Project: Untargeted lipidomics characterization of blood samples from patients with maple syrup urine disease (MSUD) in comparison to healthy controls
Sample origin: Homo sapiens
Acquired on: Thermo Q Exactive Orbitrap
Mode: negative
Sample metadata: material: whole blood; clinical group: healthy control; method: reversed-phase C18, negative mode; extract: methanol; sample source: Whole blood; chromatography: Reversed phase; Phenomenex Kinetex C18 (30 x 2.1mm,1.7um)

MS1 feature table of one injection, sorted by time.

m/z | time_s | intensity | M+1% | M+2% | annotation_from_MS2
698.513 | 196 | 3.7e6 | - | - | C39H74NO7P [M-H]-
815.629 | 196 | 2.7e6 | 45 | - |
892.607 | 196 | 2.6e6 | 54 | - |
852.611 | 196 | 1.9e6 | - | - | C46H84NO7P [M+CH3COO]-
690.508 | 196 | 1.6e6 | 43 | - | PE 32:0, C37H74NO8P [M-H]-
728.524 | 196 | 6.5e5 | - | - | C40H76NO8P [M-H]-
716.524 | 197 | 4.2e7 | 45 | 12 | PE 34:1, C39H76NO8P [M-H]-
748.528 | 197 | 3.5e7 | 49 | - | C43H76NO7P [M-H]-
868.607 | 197 | 2.1e7 | 53 | - | PC 38:4, C46H84NO8P [M+CH3COO]-
760.529 | 197 | 7.9e5 | - | - | C44H76NO7P [M-H]-
841.645 | 197 | 7.8e5 | - | - |
806.590 | 197 | 6.3e5 | - | - | C43H85NO10P-
1476.101 | 197 | 5.1e5 | 112 | - |
381.374 | 197 | 4.3e5 | - | - |
771.572 | 197 | 3.4e5 | - | - |
844.607 | 198 | 6.9e7 | 51 | 15 |
766.539 | 198 | 4.8e7 | 48 | 13 |
736.529 | 198 | 3.5e6 | 50 | 15 | C42H75NO7P-
867.660 | 198 | 9.3e5 | - | - |
803.630 | 198 | 6.2e5 | - | - |
776.582 | 198 | 4.3e5 | - | - |
1485.083 | 198 | 4.3e5 | - | - |
1460.074 | 198 | 3.0e5 | - | - |
742.540 | 199 | 2.5e7 | 45 | - |
596.526 | 199 | 1.2e7 | - | - |
792.554 | 199 | 5.9e6 | 48 | - | PE 40:5, C45H80NO8P [M-H]-
804.612 | 199 | 3.1e6 | 49 | - |
533.406 | 199 | 2.6e6 | 38 | - |
832.607 | 199 | 2.3e6 | 46 | 14 |
802.597 | 199 | 1.9e6 | - | - |
894.622 | 199 | 1.5e6 | 46 | - |
762.544 | 199 | 1.5e6 | 47 | - |
473.385 | 199 | 6.8e5 | 32 | - |
855.663 | 199 | 5.8e5 | - | - |
673.505 | 199 | 5.1e5 | - | - |
141.016 | 199 | 4.6e5 | - | - |
829.648 | 199 | 4.5e5 | - | - |
582.510 | 199 | 4.5e5 | - | - |
878.627 | 199 | 3.1e5 | - | - |
774.544 | 200 | 2.5e7 | 50 | - |
700.529 | 200 | 2.0e7 | 42 | 12 |
817.644 | 200 | 1.2e7 | 55 | 16 |
820.607 | 200 | 9.5e6 | 56 | - |
1395.872 | 200 | 4.2e6 | 81 | - |
1369.857 | 200 | 3.0e6 | 79 | - |
854.628 | 200 | 2.8e6 | 43 | - |
730.539 | 200 | 1.4e6 | 52 | - |
896.637 | 200 | 1.3e6 | 54 | 14 |
1335.850 | 200 | 1.2e6 | 78 | - |
395.389 | 200 | 1.0e6 | 36 | - |
858.622 | 200 | 4.9e5 | - | - |
880.644 | 200 | 4.0e5 | 48 | - |
800.558 | 200 | 3.4e5 | - | - |
750.544 | 202 | 1.1e8 | 48 | 16 |
776.559 | 202 | 3.1e7 | 49 | - | C45H80NO7P [M-H]-
846.623 | 202 | 2.7e7 | 52 | - | PC 36:1, C44H86NO8P [M+CH3COO]-
595.542 | 202 | 2.5e7 | 40 | - |
843.660 | 202 | 1.4e7 | 55 | - |
726.544 | 202 | 8.7e6 | 47 | - |
581.526 | 202 | 5.9e5 | - | - |
572.500 | 202 | 4.9e5 | - | - |
1478.097 | 202 | 4.1e5 | - | - |
832.549 | 202 | 3.5e5 | - | - |
744.555 | 203 | 2.4e7 | 45 | 12 |
869.675 | 203 | 1.9e7 | 54 | - |
794.570 | 203 | 5.5e6 | 57 | 14 |
675.520 | 203 | 4.0e6 | 45 | - |
764.560 | 203 | 3.1e6 | 52 | 17 | C44H80NO7P [M-H]-
1383.871 | 203 | 9.3e5 | 67 | - |
873.641 | 203 | 9.0e5 | - | - |
767.607 | 203 | 7.3e5 | - | - |
610.542 | 203 | 6.4e5 | 47 | - |
730.611 | 203 | 2.1e5 | - | - |
1397.888 | 204 | 1.2e7 | 76 | 34 |
857.676 | 204 | 1.0e7 | 50 | - |
831.661 | 204 | 5.6e6 | - | - |
1337.866 | 204 | 3.1e6 | 81 | - |
627.532 | 204 | 2.6e6 | - | - |
806.629 | 204 | 2.1e6 | 53 | - |
755.582 | 204 | 1.8e6 | - | - |
1048.758 | 204 | 1.6e6 | - | - |
770.570 | 204 | 1.5e6 | 61 | - |
802.574 | 204 | 8.2e5 | 55 | - |
547.422 | 204 | 6.2e5 | - | - |
1074.773 | 204 | 5.4e5 | - | - |
601.516 | 204 | 5.2e5 | - | - |
887.686 | 204 | 4.4e5 | - | - |
593.373 | 204 | 3.4e5 | 46 | - |
1413.884 | 204 | 3.1e5 | - | - |
758.562 | 204 | 3.0e5 | - | - |
778.575 | 205 | 5.7e7 | 50 | 20 |
728.560 | 205 | 1.8e7 | 46 | 13 | C41H80NO7P [M-H]-
651.521 | 205 | 5.5e6 | 39 | - |
1423.903 | 205 | 4.0e5 | - | - |
882.659 | 205 | 3.7e5 | 40 | - |
871.691 | 207 | 7.6e7 | 56 | - |
845.675 | 207 | 3.9e7 | 52 | 15 |
677.536 | 207 | 9.0e6 | 41 | - |
804.591 | 207 | 2.6e6 | 50 | - |
702.604 | 207 | 2.3e6 | - | - |
